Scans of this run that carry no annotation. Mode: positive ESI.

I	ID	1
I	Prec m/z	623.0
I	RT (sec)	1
Ion m/z,height [%]
331.9,7
352.0,6
394.0,15
414.0,9
416.0,12
456.0,16
458.0,5
476.0,16
478.0,29
540.0,82
541.0,8
558.0,23
623.0,100
//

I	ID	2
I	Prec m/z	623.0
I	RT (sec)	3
Ion m/z,height [%]
289.9,5
331.9,7
352.0,5
394.0,16
414.0,11
416.0,10
456.0,15
458.0,4
476.0,16
478.0,29
540.0,80
541.0,8
558.0,23
623.0,100
//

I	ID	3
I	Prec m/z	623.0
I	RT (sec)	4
Ion m/z,height [%]
289.9,6
331.9,8
333.9,4
352.0,8
353.9,4
394.0,20
414.0,12
416.0,13
456.0,15
458.0,6
476.0,20
478.0,34
479.0,5
540.0,85
541.0,10
558.0,28
559.0,4
623.0,100
//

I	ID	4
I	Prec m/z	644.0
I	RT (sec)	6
Ion m/z,height [%]
582.0,6
602.0,27
622.0,5
644.0,100
//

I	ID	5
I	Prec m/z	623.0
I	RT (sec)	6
Ion m/z,height [%]
289.9,5
331.9,9
352.0,6
394.0,16
396.0,4
414.0,11
416.0,10
456.0,14
458.0,5
476.0,15
478.0,29
540.0,76
541.0,8
558.0,26
623.0,100
//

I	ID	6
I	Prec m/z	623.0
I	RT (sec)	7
Ion m/z,height [%]
126.0,4
289.9,5
331.9,12
352.0,7
394.0,16
396.0,4
414.0,13
416.0,11
456.0,17
458.0,6
476.0,17
478.0,33
479.0,4
540.0,85
541.0,11
558.0,28
623.0,100
//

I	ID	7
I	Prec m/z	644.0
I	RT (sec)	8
Ion m/z,height [%]
279.0,6
395.7,6
518.0,6
562.0,5
602.0,41
622.0,9
644.0,100
//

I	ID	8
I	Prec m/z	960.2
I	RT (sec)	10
Ion m/z,height [%]
339.2,30
340.2,10
341.2,23
342.2,6
343.2,2
357.2,4
644.0,100
645.0,12
646.0,3
//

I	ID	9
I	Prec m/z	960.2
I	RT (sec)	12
Ion m/z,height [%]
339.2,77
340.2,8
341.2,29
342.2,8
344.2,4
357.2,6
644.0,100
645.0,22
822.6,3
//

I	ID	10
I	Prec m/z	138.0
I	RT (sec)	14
Ion m/z,height [%]
65.0,7
66.0,4
78.0,6
79.0,9
80.0,4
91.0,3
92.0,47
93.0,17
94.0,47
95.0,2
96.0,5
110.0,9
119.0,2
121.0,19
125.0,4
126.9,2
138.0,100
//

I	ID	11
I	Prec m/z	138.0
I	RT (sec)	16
Ion m/z,height [%]
82.0,5
91.0,9
92.0,41
93.0,12
94.0,34
95.0,9
96.0,12
110.0,16
121.0,13
138.0,100
//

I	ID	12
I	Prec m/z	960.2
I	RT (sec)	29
Ion m/z,height [%]
90.9,5
339.2,53
340.2,14
341.2,16
342.2,4
343.2,11
357.2,11
622.0,8
644.0,100
645.0,29
//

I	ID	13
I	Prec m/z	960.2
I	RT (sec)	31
Ion m/z,height [%]
339.2,75
339.3,4
340.2,13
341.2,24
342.2,7
345.2,4
357.2,12
358.2,9
622.0,5
644.0,100
645.0,19
//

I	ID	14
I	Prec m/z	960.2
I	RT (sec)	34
Ion m/z,height [%]
220.9,4
339.2,84
340.2,19
341.2,40
342.2,8
343.2,10
357.2,20
358.2,7
644.0,100
645.0,13
//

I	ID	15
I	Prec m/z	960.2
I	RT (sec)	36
Ion m/z,height [%]
339.2,71
340.2,15
341.2,29
342.2,14
357.2,15
358.2,3
622.0,4
644.0,100
645.0,14
646.0,4
//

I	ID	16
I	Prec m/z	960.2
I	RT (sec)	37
Ion m/z,height [%]
339.2,50
340.2,10
341.2,26
342.2,7
343.2,5
357.2,5
622.0,4
644.0,100
645.0,15
704.3,4
872.2,3
//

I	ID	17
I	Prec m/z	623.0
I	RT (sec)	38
Ion m/z,height [%]
269.9,4
289.9,6
331.9,8
352.0,7
394.0,18
414.0,11
416.0,11
456.0,15
458.0,5
476.0,17
478.0,29
479.0,5
540.0,78
541.0,10
558.0,24
623.0,100
//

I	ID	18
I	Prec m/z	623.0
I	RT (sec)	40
Ion m/z,height [%]
269.9,4
289.9,6
290.9,4
331.9,10
352.0,9
374.0,4
394.0,20
414.0,12
416.0,10
456.0,17
458.0,5
476.0,19
478.0,36
540.0,87
541.0,10
558.0,29
623.0,100
//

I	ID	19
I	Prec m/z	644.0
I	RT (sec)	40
Ion m/z,height [%]
329.2,4
356.0,5
602.0,25
603.0,6
644.0,100
//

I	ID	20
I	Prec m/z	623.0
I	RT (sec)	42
Ion m/z,height [%]
269.9,4
289.9,6
290.9,4
291.9,4
329.9,4
331.9,11
333.9,4
352.0,8
353.9,4
394.0,17
414.0,13
416.0,14
456.0,18
458.0,7
476.0,19
478.0,35
479.0,4
540.0,94
541.0,11
558.0,29
623.0,100
//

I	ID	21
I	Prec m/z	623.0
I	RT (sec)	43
Ion m/z,height [%]
289.9,6
291.9,4
331.9,9
352.0,6
374.0,4
394.0,19
414.0,11
416.0,13
456.0,15
458.0,5
476.0,20
478.0,31
479.0,4
540.0,86
541.0,11
558.0,29
623.0,100
//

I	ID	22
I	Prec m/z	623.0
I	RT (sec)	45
Ion m/z,height [%]
289.9,6
291.9,4
329.9,4
331.9,10
352.0,7
353.9,5
374.0,4
394.0,17
414.0,12
416.0,12
456.0,17
458.0,5
476.0,21
478.0,32
540.0,85
541.0,10
558.0,26
623.0,100
//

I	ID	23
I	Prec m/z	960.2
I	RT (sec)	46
Ion m/z,height [%]
339.1,6
339.2,68
340.2,18
341.2,34
342.2,7
343.2,12
357.2,10
644.0,100
645.0,14
646.0,4
//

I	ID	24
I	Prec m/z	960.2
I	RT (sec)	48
Ion m/z,height [%]
226.9,4
339.2,63
340.2,12
341.2,22
342.2,10
342.9,4
343.2,8
357.2,10
358.2,4
622.0,8
644.0,100
645.0,8
//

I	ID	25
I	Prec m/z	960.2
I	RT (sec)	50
Ion m/z,height [%]
158.9,3
339.2,62
340.2,7
341.2,27
342.2,5
343.2,4
357.2,15
644.0,100
645.0,20
//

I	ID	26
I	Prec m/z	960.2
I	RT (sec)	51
Ion m/z,height [%]
90.9,4
226.9,4
339.2,62
340.2,12
341.2,27
342.2,4
343.2,4
357.2,10
358.2,3
622.0,7
623.0,3
644.0,100
645.0,14
646.0,3
//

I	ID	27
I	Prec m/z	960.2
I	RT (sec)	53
Ion m/z,height [%]
339.2,57
340.2,14
341.2,18
342.2,3
343.2,4
357.2,10
358.2,3
600.8,2
622.0,6
644.0,100
645.0,11
646.0,2
//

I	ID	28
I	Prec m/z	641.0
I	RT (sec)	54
Ion m/z,height [%]
90.9,21
384.9,18
478.8,21
562.0,18
568.9,20
569.5,16
602.0,100
603.0,43
622.0,27
//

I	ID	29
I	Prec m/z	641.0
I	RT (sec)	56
Ion m/z,height [%]
323.2,14
535.8,14
539.3,14
602.0,100
622.0,17
641.0,21
//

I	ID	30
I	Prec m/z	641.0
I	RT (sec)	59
Ion m/z,height [%]
602.0,100
622.0,35
641.0,12
//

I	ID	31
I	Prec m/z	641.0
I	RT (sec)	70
Ion m/z,height [%]
327.2,17
602.0,100
603.0,26
622.0,15
641.0,19
//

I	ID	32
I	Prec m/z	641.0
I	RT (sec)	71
Ion m/z,height [%]
341.2,13
477.7,13
548.9,13
602.0,100
622.0,33
641.0,16
//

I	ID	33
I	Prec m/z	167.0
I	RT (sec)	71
Ion m/z,height [%]
84.9,100
102.9,15
107.0,5
124.1,13
//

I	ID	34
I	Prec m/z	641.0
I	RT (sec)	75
Ion m/z,height [%]
278.9,10
340.2,16
341.2,15
582.0,14
602.0,100
603.0,20
622.0,33
//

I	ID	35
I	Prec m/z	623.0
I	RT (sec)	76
Ion m/z,height [%]
289.9,6
331.9,9
352.0,8
374.0,4
394.0,21
396.0,4
414.0,13
416.0,11
456.0,16
458.0,5
476.0,16
478.0,31
479.0,4
540.0,87
541.0,8
558.0,27
623.0,100
//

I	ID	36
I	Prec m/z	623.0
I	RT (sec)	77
Ion m/z,height [%]
289.9,5
290.9,4
331.9,9
352.0,6
353.9,4
394.0,18
414.0,11
416.0,11
456.0,17
458.0,4
476.0,19
478.0,30
479.0,4
540.0,79
541.0,8
558.0,26
623.0,100
//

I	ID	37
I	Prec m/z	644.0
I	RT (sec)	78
Ion m/z,height [%]
304.9,5
325.2,8
472.8,4
496.8,5
602.0,13
644.0,100
//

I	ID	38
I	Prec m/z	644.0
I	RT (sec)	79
Ion m/z,height [%]
416.0,4
562.0,4
582.0,5
602.0,16
603.0,11
618.0,4
622.0,10
642.0,5
644.0,100
//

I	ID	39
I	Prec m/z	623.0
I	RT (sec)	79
Ion m/z,height [%]
289.9,4
331.9,8
351.9,6
394.0,14
414.0,10
416.0,9
456.0,14
458.0,4
476.0,14
478.0,29
540.0,74
541.0,8
558.0,26
623.0,100
//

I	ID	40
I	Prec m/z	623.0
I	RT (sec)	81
Ion m/z,height [%]
269.9,4
289.9,5
290.9,4
331.9,9
333.9,4
352.0,6
353.9,4
394.0,16
414.0,10
416.0,10
456.0,15
458.0,5
476.0,16
478.0,29
540.0,80
541.0,9
558.0,23
623.0,100
//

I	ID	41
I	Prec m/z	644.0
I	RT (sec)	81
Ion m/z,height [%]
228.9,5
472.8,5
522.0,5
582.0,8
602.0,30
622.0,5
644.0,100
//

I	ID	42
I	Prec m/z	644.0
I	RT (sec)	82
Ion m/z,height [%]
329.1,5
465.8,5
518.0,7
602.0,22
622.0,7
640.0,4
644.0,100
//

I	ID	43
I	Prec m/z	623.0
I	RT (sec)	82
Ion m/z,height [%]
289.9,4
331.9,7
351.9,6
394.0,13
414.0,9
416.0,8
456.0,12
458.0,4
476.0,15
478.0,28
540.0,74
541.0,9
558.0,22
623.0,100
//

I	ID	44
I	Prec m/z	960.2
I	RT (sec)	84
Ion m/z,height [%]
339.2,50
340.2,10
341.2,41
342.2,7
357.2,14
622.0,4
644.0,100
645.0,5
//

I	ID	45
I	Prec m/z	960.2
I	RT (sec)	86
Ion m/z,height [%]
288.9,3
339.2,48
339.3,3
340.2,12
341.2,21
342.2,5
343.2,3
357.2,7
358.2,3
359.2,3
644.0,100
645.0,13
646.0,3
754.7,3
//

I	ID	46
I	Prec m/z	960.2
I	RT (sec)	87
Ion m/z,height [%]
337.2,5
339.2,70
340.2,10
340.3,3
341.2,27
342.2,4
343.1,5
343.2,8
357.2,8
358.2,4
622.0,6
644.0,100
645.0,23
766.7,5
//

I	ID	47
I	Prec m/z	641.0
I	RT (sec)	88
Ion m/z,height [%]
560.8,19
602.0,100
622.0,38
//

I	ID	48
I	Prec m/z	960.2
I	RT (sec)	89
Ion m/z,height [%]
158.9,4
339.2,70
340.2,16
341.2,44
342.2,8
343.2,4
357.2,15
358.2,6
359.2,4
622.0,4
644.0,100
645.0,14
//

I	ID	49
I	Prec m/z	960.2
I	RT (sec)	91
Ion m/z,height [%]
90.9,3
226.9,3
339.2,52
340.2,7
341.2,30
342.2,5
343.2,3
355.1,2
357.2,9
418.9,2
622.0,3
644.0,100
645.0,10
646.0,5
//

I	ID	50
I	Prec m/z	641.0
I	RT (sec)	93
Ion m/z,height [%]
602.0,100
622.0,21
641.0,23
//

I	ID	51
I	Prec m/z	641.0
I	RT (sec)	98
Ion m/z,height [%]
265.7,10
281.1,11
327.2,10
339.2,10
434.9,12
546.8,10
602.0,100
603.0,10
641.0,20
//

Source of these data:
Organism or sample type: Cyanobacteria
MS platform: maXis
Preparation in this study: Extracts and SPE fractions; UltiMate 3000 UPLC, Kinetex 1.7 um C18 column (50x2.1 mm), maXis Impact HD Q-TOF with ESI, Bruker.
Run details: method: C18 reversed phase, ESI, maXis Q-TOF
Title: Cyanobacteria extracts and fractions - LC-MSMS
Keywords: Cyanobacteria
Repository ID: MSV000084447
